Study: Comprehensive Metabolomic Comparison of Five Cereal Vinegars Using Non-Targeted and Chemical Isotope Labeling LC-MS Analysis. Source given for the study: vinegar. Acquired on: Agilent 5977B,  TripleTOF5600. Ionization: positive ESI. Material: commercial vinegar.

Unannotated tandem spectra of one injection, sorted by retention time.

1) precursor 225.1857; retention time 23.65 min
# ProductMz,norm. int.
57.0732,0.05
101.9483,0.07
162.9439,0.11
162.9529,0.08
164.9352,0.03
164.9656,0.04
166.9814,0.11
167.0701,0.13
182.0788,0.09
192.9995,0.94
207.0343,0.09
209.0215,0.19
209.0327,1.00

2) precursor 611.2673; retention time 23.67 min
# ProductMz,norm. int.
73.0496,0.08
147.0637,0.15
207.0302,0.05
221.0812,0.16
221.0939,0.07
222.0808,0.05
266.0195,0.11
267.0013,0.47
267.9958,0.38
281.0538,0.21
282.0518,0.29
327.9676,0.06
355.0256,0.06
355.0668,0.74
356.0704,1.00
400.9757,0.18
401.9881,0.21
416.0448,0.10

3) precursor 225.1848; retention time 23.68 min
# ProductMz,norm. int.
148.9377,0.07
162.9556,0.07
166.9830,0.25
192.9950,1.00
209.0235,0.94
209.0349,0.16

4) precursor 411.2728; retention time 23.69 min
# ProductMz,norm. int.
82.9813,0.05
133.0316,0.08
224.1290,0.10
333.1588,0.25
333.1829,0.16
351.1777,0.16
351.1975,0.10
411.2670,1.00

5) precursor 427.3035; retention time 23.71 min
# ProductMz,norm. int.
149.0015,0.02
185.1221,0.02
241.0739,0.06
241.1134,0.03
253.0528,0.04
301.1445,0.03
332.3014,0.03
349.1436,0.18
349.1589,0.08
349.3011,0.02
355.2184,0.02
363.2521,0.03
367.2926,0.09
381.1156,0.10
381.1595,0.02
391.1597,0.14
409.1515,0.04
427.3065,1.00

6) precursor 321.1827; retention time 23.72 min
# ProductMz,norm. int.
55.9386,0.14
85.0685,0.09
98.9771,0.18
109.0625,0.10
122.0936,0.10
122.1026,0.10
132.0844,1.00
143.0777,0.06
149.0203,0.28
150.0919,0.93
165.0846,0.12
172.8689,0.18
207.0313,0.68
230.0944,0.14
247.1361,0.22

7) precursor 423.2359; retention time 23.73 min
# ProductMz,norm. int.
239.0402,0.08
257.0407,0.04
261.0491,0.19
282.0506,0.04
333.1893,0.12
335.2326,0.17
341.1851,0.02
359.1535,0.10
382.1669,0.10
387.2073,0.10
405.1993,0.18
405.2269,1.00

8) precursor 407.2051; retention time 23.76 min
# ProductMz,norm. int.
91.0571,0.02
177.0889,0.19
206.0799,0.11
207.0352,0.11
276.0300,0.06
314.8850,0.07
322.1248,0.03
407.2071,1.00

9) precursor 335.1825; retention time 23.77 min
# ProductMz,norm. int.
84.9579,0.03
91.0531,0.01
143.0879,0.05
149.0246,0.14
157.0922,0.02
335.1802,1.00

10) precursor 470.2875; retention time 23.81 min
# ProductMz,norm. int.
199.0798,0.08
280.2428,0.04
280.2641,1.00
298.2642,0.43
298.2798,0.16
311.1719,0.05
351.1390,0.02
470.2932,0.12

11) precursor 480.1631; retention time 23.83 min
# ProductMz,norm. int.
306.0503,0.25
316.0583,0.21
318.0357,0.34
348.0732,0.04
349.0573,0.18
349.0903,0.13
378.0983,1.00
392.1067,0.14
434.1558,0.30
434.1640,0.23

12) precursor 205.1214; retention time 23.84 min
# ProductMz,norm. int.
55.0602,0.07
65.0430,0.11
67.0556,0.16
72.9406,0.03
77.0429,0.16
79.0590,0.17
84.9547,0.09
85.0250,0.18
87.0451,1.00
91.0536,0.11
93.0371,0.13
107.0879,0.17
121.0303,0.11
144.0857,0.04
149.0228,0.78
159.0021,0.16

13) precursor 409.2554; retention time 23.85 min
# ProductMz,norm. int.
167.0352,0.05
211.0662,0.06
309.1738,0.10
363.1686,0.13
409.2577,1.00

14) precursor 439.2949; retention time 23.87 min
# ProductMz,norm. int.
96.0437,0.02
128.0614,0.02
135.0790,0.03
147.0826,0.02
163.0728,0.04
164.0727,0.03
178.0838,0.04
204.0929,0.10
204.1498,0.02
245.1931,0.05
246.1490,0.04
273.1852,0.03
290.2175,0.02
302.2148,0.06
326.2375,0.02
344.2603,0.61
403.1407,0.03
439.2943,1.00

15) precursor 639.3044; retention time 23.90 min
# ProductMz,norm. int.
69.0354,0.53
87.0467,0.22
155.0716,1.00
156.0743,0.32
173.0774,0.45
241.1131,0.24
242.1181,0.37
259.1193,0.55
260.1214,0.22
346.1536,0.55
363.1715,0.26
450.2083,0.40
483.1394,0.30
518.2305,0.31
536.2339,0.48
604.2817,0.25
622.2784,0.51
622.2947,0.60

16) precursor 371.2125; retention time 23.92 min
# ProductMz,norm. int.
73.0483,0.38
129.0555,0.08
133.0150,0.06
147.0632,0.05
178.9679,0.04
191.0073,0.04
206.9934,0.05
207.0312,0.07
222.9380,0.10
248.9791,0.07
248.9953,0.16
250.9678,0.62
265.0237,0.17
266.9991,1.00
268.9795,0.05
281.0493,0.29
285.0199,0.04
355.0712,0.40

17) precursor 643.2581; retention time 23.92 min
# ProductMz,norm. int.
195.0611,0.02
213.0709,0.01
281.0935,0.11
281.1098,0.03
299.1089,0.02
367.1117,0.02
367.1284,0.06
367.1469,0.09
385.1433,0.10
453.1461,0.10
453.1754,0.11
471.1721,0.01
471.1889,0.03
557.2214,0.05
643.2601,1.00

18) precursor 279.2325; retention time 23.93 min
# ProductMz,norm. int.
65.0412,0.05
77.0407,0.02
93.0331,0.04
121.0270,0.09
149.0226,1.00
201.0460,0.17

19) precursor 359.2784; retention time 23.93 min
# ProductMz,norm. int.
57.0769,0.35
69.0735,0.10
79.0563,0.31
109.0625,0.24
125.0978,0.51
252.8317,0.73
305.2532,1.00

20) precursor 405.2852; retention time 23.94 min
# ProductMz,norm. int.
81.0653,0.14
243.2195,1.00
323.2174,0.29

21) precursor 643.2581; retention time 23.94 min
# ProductMz,norm. int.
195.0474,0.09
195.0612,0.64
281.0752,0.22
281.1036,0.83
299.0993,0.11
367.1346,0.38
471.1750,1.00
539.2400,0.15
557.2219,0.47
561.2150,0.31

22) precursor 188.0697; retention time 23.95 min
# ProductMz,norm. int.
55.0540,0.05
72.9408,0.24
84.0790,0.82
117.0611,0.15
128.1013,0.24
170.1134,1.00

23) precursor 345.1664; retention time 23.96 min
# ProductMz,norm. int.
55.0535,0.07
67.0525,0.06
84.9593,0.11
95.0938,0.20
136.9322,0.16
141.0936,0.11
156.8844,0.06
204.0619,0.10
227.0637,0.03
274.1375,0.04
313.0357,0.20
327.0445,0.25
345.1659,1.00

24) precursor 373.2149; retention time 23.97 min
# ProductMz,norm. int.
73.0479,0.31
74.0508,0.05
75.0476,0.08
180.9690,0.07
214.1234,0.29
224.9289,0.09
242.1203,0.07
250.9699,0.10
250.9878,0.16
252.9662,0.26
267.0056,0.39
267.9960,0.14
268.9968,1.00
281.0470,0.09
283.0466,0.23
287.0071,0.09
357.0654,0.59
373.2141,0.18

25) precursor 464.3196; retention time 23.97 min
# ProductMz,norm. int.
71.0854,0.18
81.0720,0.28
85.1050,0.17
109.0982,0.24
123.0840,0.08
144.0696,0.09
147.0526,0.17
149.0235,0.56
149.1341,0.09
165.1165,0.14
167.1383,0.23
243.2052,0.06
279.2263,1.00
279.2563,0.12
297.2409,0.68
315.2583,0.48
357.2515,0.20
446.2593,0.15

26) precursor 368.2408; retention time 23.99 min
# ProductMz,norm. int.
105.0349,0.13
113.0565,0.05
124.0834,0.19
149.0273,0.21
279.0806,0.07
305.1682,1.00
305.2001,0.07

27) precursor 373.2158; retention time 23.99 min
# ProductMz,norm. int.
73.0479,0.32
75.0457,0.07
135.0052,0.10
214.1140,0.07
223.9410,0.09
224.9334,0.08
250.9723,0.13
250.9887,0.10
252.9678,0.43
266.9875,0.07
267.0078,0.17
267.9987,0.22
268.9958,1.00
283.0448,0.19
313.1931,0.07
357.0523,0.26
357.0683,0.38
373.2108,0.08

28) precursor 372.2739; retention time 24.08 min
# ProductMz,norm. int.
73.0486,0.32
74.0492,0.12
134.0099,0.09
204.0002,0.06
206.0158,0.07
248.9851,0.06
249.9954,0.07
250.9648,0.42
251.9670,0.45
265.0226,0.08
266.0200,0.15
266.9960,0.46
267.9991,1.00
281.0518,0.08
282.0366,0.07
282.0541,0.19
291.1903,0.16
356.0714,0.43

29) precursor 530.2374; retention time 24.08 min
# ProductMz,norm. int.
55.9381,0.03
56.0516,0.18
60.0458,0.19
72.0436,0.12
162.0734,0.59
242.1611,0.33
300.2913,1.00

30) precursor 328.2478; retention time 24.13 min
# ProductMz,norm. int.
67.0576,0.49
77.0357,0.23
98.9846,0.82
105.0733,0.34
119.0881,0.22
123.1138,0.29
147.1100,0.24
159.1170,0.25
167.1046,0.26
169.0578,0.17
179.1051,0.27
207.0279,1.00
207.0368,0.19
216.0260,0.92
228.0928,0.30
234.0354,0.20
275.1944,0.71
275.2062,0.55

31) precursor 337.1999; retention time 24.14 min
# ProductMz,norm. int.
91.0571,0.69
95.0911,0.23
109.0685,1.00

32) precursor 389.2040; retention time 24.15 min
# ProductMz,norm. int.
73.0472,0.31
129.0573,0.12
176.0701,0.17
222.9297,0.12
230.1167,0.42
244.1295,0.20
249.9818,0.13
250.9663,0.24
251.9715,0.17
258.1145,0.12
266.9960,0.22
267.0066,0.14
268.0010,0.87
281.0471,0.22
282.0553,0.24
355.0738,0.35
356.0719,1.00
372.0983,0.23

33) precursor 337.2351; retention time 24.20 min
# ProductMz,norm. int.
57.0774,0.11
107.0841,0.14
319.2145,1.00

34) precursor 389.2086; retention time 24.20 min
# ProductMz,norm. int.
73.0453,0.03
73.0532,0.09
74.0511,0.02
129.0530,0.12
176.0654,0.42
230.1147,0.24
251.9663,0.39
266.9969,0.26
267.9966,1.00
268.0172,0.13
282.0583,0.26
356.0509,0.27
356.0776,0.88

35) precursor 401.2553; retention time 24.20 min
# ProductMz,norm. int.
99.0788,0.13
107.0870,0.05
135.0469,0.05
141.1270,0.21
169.1199,0.12
237.1533,0.21
277.2081,0.15
277.2245,0.15
295.2257,1.00
329.2212,0.16
347.1361,0.50
347.2308,0.25

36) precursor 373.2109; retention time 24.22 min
# ProductMz,norm. int.
73.0496,0.34
74.0464,0.05
75.0435,0.11
135.0110,0.06
200.1149,0.05
250.9567,0.17
250.9916,0.46
251.9698,0.09
252.9567,0.11
252.9686,0.44
256.1645,0.40
267.0016,0.40
267.9936,0.26
268.9988,1.00
277.2061,0.06
282.0629,0.06
357.0579,0.20
357.0748,0.12

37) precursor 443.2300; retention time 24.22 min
# ProductMz,norm. int.
237.1042,0.12
265.1389,0.13
397.2207,1.00

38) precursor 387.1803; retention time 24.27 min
# ProductMz,norm. int.
79.0526,0.09
105.0686,1.00
119.0460,0.23
121.1012,0.04
287.1469,0.06
342.1152,0.13

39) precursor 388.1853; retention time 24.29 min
# ProductMz,norm. int.
73.0474,0.13
106.0694,0.04
111.0425,0.04
129.0491,0.09
147.0663,0.08
178.9728,0.09
222.9366,0.08
222.9505,0.04
248.9888,0.17
250.9529,0.05
250.9709,0.38
265.0280,0.13
267.0033,0.59
268.9851,0.06
281.0469,0.21
289.2486,0.06
355.0721,1.00
371.1075,0.23

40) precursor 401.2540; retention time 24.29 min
# ProductMz,norm. int.
71.0894,0.08
81.0694,0.12
83.0938,0.11
105.0754,0.03
141.1299,0.67
153.0964,0.15
169.1151,0.06
169.1255,0.40
277.2144,0.51
277.2412,0.10
291.2328,0.21
295.2296,1.00
319.2160,0.16
329.1920,0.17

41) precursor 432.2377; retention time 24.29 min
# ProductMz,norm. int.
79.0551,0.03
91.0557,0.03
93.0732,0.14
105.0700,1.00
119.0583,0.12
121.0616,0.16
387.1479,0.07
387.1688,0.14
387.1877,0.43

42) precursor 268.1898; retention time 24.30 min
# ProductMz,norm. int.
82.0794,0.09
91.0558,0.02
94.0720,0.10
98.9730,0.05
124.0803,0.06
137.0953,0.04
152.1453,0.13
157.8919,0.13
166.0582,0.13
166.1205,1.00
194.1888,0.05
222.1850,0.71

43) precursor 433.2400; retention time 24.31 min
# ProductMz,norm. int.
81.0692,0.04
290.1526,1.00
355.9677,0.19

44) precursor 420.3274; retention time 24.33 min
# ProductMz,norm. int.
67.0567,0.06
81.0726,0.15
128.1493,0.04
135.1135,0.16
137.1297,0.04
139.1092,0.08
149.0217,0.39
155.1059,0.09
164.1035,0.09
164.1125,0.04
277.2192,0.44
279.2315,0.51
279.2435,0.12
297.2481,1.00

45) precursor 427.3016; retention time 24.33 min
# ProductMz,norm. int.
224.9559,0.60
355.2304,0.38
381.2292,1.00
381.2560,0.20

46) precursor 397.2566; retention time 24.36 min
# ProductMz,norm. int.
72.0890,0.09
84.9579,0.10
337.2316,1.00

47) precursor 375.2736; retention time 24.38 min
# ProductMz,norm. int.
67.0558,0.22
77.0434,0.08
81.0349,0.04
81.0736,0.30
95.0841,0.14
121.1067,0.21
141.1254,0.11
145.0987,0.17
254.9680,0.15
261.2142,0.15
269.0095,0.08
270.9875,0.24
275.1269,0.24
279.2333,1.00
359.0469,0.36

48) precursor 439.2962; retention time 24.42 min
# ProductMz,norm. int.
69.0736,0.15
81.0682,0.50
148.0718,0.07
164.0735,0.08
178.0894,0.16
344.2513,1.00

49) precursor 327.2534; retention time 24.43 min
# ProductMz,norm. int.
77.0414,0.26
80.9739,0.08
81.0724,0.07
98.9841,1.00
151.0507,0.11
151.0637,0.09
152.0589,0.60
153.0721,0.13
168.0535,0.20
174.9884,0.08
185.0233,0.06
210.8879,0.07
215.0226,0.53
227.0855,0.09
228.0889,0.14
229.1024,0.11
233.0333,0.18
251.0433,0.25

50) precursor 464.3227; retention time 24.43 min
# ProductMz,norm. int.
95.0828,0.05
149.0174,0.17
209.1566,0.27
279.2278,0.64
279.2455,1.00
315.2496,0.08
348.1416,0.26

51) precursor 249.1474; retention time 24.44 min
# ProductMz,norm. int.
71.9555,0.02
152.0531,0.11
205.0719,0.81
206.0768,1.00
218.0803,0.04
220.1023,0.04

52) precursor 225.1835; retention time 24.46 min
# ProductMz,norm. int.
75.0266,0.07
77.0365,0.10
101.9483,0.06
118.9999,0.07
121.0028,0.09
121.0664,0.04
133.0092,0.14
133.0181,0.05
166.9780,0.13
167.0774,0.08
177.9729,0.11
191.0221,0.17
192.9957,1.00
209.0285,0.55

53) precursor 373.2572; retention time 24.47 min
# ProductMz,norm. int.
73.0478,0.44
109.0669,0.20
127.0757,0.11
180.9607,0.12
207.0365,0.16
224.9403,0.23
250.9771,0.57
252.9653,0.95
266.9985,0.39
267.0109,0.33
267.9951,0.72
268.9948,1.00
269.0153,0.11
283.0484,0.27
291.2249,0.20
319.2278,0.17
357.0605,0.54
357.0838,0.31

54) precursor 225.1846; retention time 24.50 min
# ProductMz,norm. int.
77.0336,0.11
84.9592,0.05
105.0320,0.03
106.9821,0.08
120.9980,0.20
165.9854,0.07
166.9797,0.23
168.0820,0.10
177.9850,0.03
178.9834,0.14
191.9938,0.07
192.9960,1.00
209.0329,0.96

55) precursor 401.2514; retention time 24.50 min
# ProductMz,norm. int.
95.0876,0.08
141.1326,0.45
159.1148,0.21
165.0540,0.21
171.0961,0.16
175.1113,0.11
181.1232,0.28
221.1141,0.43
221.1422,0.18
221.1551,0.25
277.1991,0.14
277.2109,0.42
295.2243,1.00
301.2222,0.33
319.2342,0.71
337.2090,0.08
347.2172,0.54
383.2471,0.40

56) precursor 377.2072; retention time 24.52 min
# ProductMz,norm. int.
57.0679,0.02
72.0843,0.24
72.0933,0.08
93.0706,0.03
103.0584,0.03
120.0807,1.00
166.0881,0.80
184.1383,0.21
377.2037,0.86

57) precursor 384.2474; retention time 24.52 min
# ProductMz,norm. int.
59.0578,0.29
131.0814,0.14
135.1134,0.10
157.0972,0.39
161.0954,0.16
171.0996,0.05
179.1048,0.33
179.1129,0.11
205.1156,0.06
225.1529,1.00
226.0451,0.13
227.8884,0.44
239.0927,0.13

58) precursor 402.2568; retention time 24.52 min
# ProductMz,norm. int.
57.0695,0.52
67.0568,0.51
81.0673,0.50
95.0910,0.13
99.0803,0.41
119.0914,0.30
140.9134,0.16
141.1279,0.49
147.1142,0.84
151.1044,0.51
222.1189,0.21
277.2105,0.92
278.2265,0.46
296.2309,0.24
303.2357,0.72
329.1649,1.00
338.2394,0.51
342.0773,0.76

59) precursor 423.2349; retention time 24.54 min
# ProductMz,norm. int.
131.0548,0.02
149.0237,0.08
156.8915,0.05
185.0070,0.02
217.0478,0.04
261.0401,0.07
272.9064,0.03
293.2026,0.05
335.2204,1.00
340.7854,0.07
377.0063,0.04
405.1876,0.04
405.2342,0.48

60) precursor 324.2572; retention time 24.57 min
# ProductMz,norm. int.
121.0290,0.08
149.0206,1.00
162.0857,0.15
173.0546,0.05
201.0468,0.50
279.0883,0.50
279.0964,0.20

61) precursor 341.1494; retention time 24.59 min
# ProductMz,norm. int.
51.0267,0.31
77.0387,0.19
152.0644,0.45
153.0659,0.27
165.0766,0.28
175.0123,0.19
227.0835,0.66
229.0352,1.00
229.0486,0.33
265.0579,0.24
295.1395,0.57

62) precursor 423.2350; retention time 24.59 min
# ProductMz,norm. int.
230.1096,0.05
335.2187,1.00
423.2355,0.39

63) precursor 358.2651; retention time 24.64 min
# ProductMz,norm. int.
67.0576,0.06
71.0873,0.05
79.0532,0.07
81.0698,0.11
83.0832,0.06
91.0544,0.04
95.0828,0.05
115.0378,0.08
160.1207,0.12
165.0639,0.16
197.0858,0.04
229.0255,0.05
229.0394,0.12
262.2245,0.15
265.0613,0.03
280.2372,0.26
339.9991,0.12
341.0921,1.00

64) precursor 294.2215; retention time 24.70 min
# ProductMz,norm. int.
57.0745,0.06
91.0565,0.09
92.0565,0.10
128.8711,0.08
143.8586,0.04
149.0168,0.05
149.0298,0.04
156.8913,0.05
159.1123,0.03
161.0873,0.05
162.8345,0.14
171.1358,1.00
172.8535,0.06
172.8644,0.18
202.0468,0.05
229.8408,0.05
230.8872,0.07
276.1165,0.07

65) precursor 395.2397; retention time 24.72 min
# ProductMz,norm. int.
122.9790,0.05
201.0751,0.05
235.1296,0.31
317.2170,0.02
331.1074,0.02
335.2099,0.32
335.2263,0.48
395.2451,1.00

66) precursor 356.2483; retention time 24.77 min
# ProductMz,norm. int.
73.0482,0.17
79.0607,0.16
84.9618,0.11
91.0564,0.12
93.0718,0.09
107.0848,0.10
135.0863,0.14
137.0915,0.17
153.0946,0.15
159.0794,0.09
161.0882,0.09
161.0998,0.22
181.0853,0.15
251.9672,0.50
267.9973,0.30
303.2368,0.08
310.1794,0.09
321.2458,1.00

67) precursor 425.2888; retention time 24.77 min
# ProductMz,norm. int.
55.9369,0.27
56.9672,0.28
93.0733,0.09
150.0289,0.11
173.0109,0.24
185.0356,0.50
227.0231,0.41
244.0387,1.00
353.2220,0.34
365.1222,0.17
365.2004,0.52
379.2205,0.36
407.1838,0.37

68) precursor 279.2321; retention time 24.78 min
# ProductMz,norm. int.
65.0404,0.04
77.0382,0.03
93.0310,0.03
121.0267,0.13
149.0218,1.00
171.0346,0.03
173.0528,0.02
201.0433,0.15

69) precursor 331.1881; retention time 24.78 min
# ProductMz,norm. int.
67.0576,0.04
69.0729,0.09
80.9720,0.05
81.0723,0.05
98.9850,0.49
147.1172,0.10
313.0390,0.14
331.1907,1.00

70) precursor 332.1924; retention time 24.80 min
# ProductMz,norm. int.
81.0672,0.16
95.0938,0.13
139.0567,0.05
155.1030,0.26
155.1119,0.17
230.8831,0.14
261.2302,0.15
279.2290,0.70
296.2166,0.24
332.1949,1.00

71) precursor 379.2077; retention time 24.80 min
# ProductMz,norm. int.
195.0967,0.26
204.9440,0.80
231.0697,0.57
248.9490,0.59
287.0681,0.32
319.7938,1.00

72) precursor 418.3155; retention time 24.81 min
# ProductMz,norm. int.
79.0523,0.11
95.0876,0.15
141.1273,0.20
169.1209,0.12
171.1043,0.27
181.1203,0.12
277.2004,0.22
277.2117,0.32
277.2272,0.67
295.2161,0.36
295.2281,1.00
313.2381,0.98
319.2384,0.24
347.2299,0.11
358.2185,0.23
372.2101,0.12
383.2442,0.12
401.2374,0.12

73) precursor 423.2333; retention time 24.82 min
# ProductMz,norm. int.
217.0562,0.06
335.2199,1.00
405.2217,0.21

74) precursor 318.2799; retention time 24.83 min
# ProductMz,norm. int.
57.0748,0.05
282.2465,0.11
282.2657,0.40
318.2787,1.00
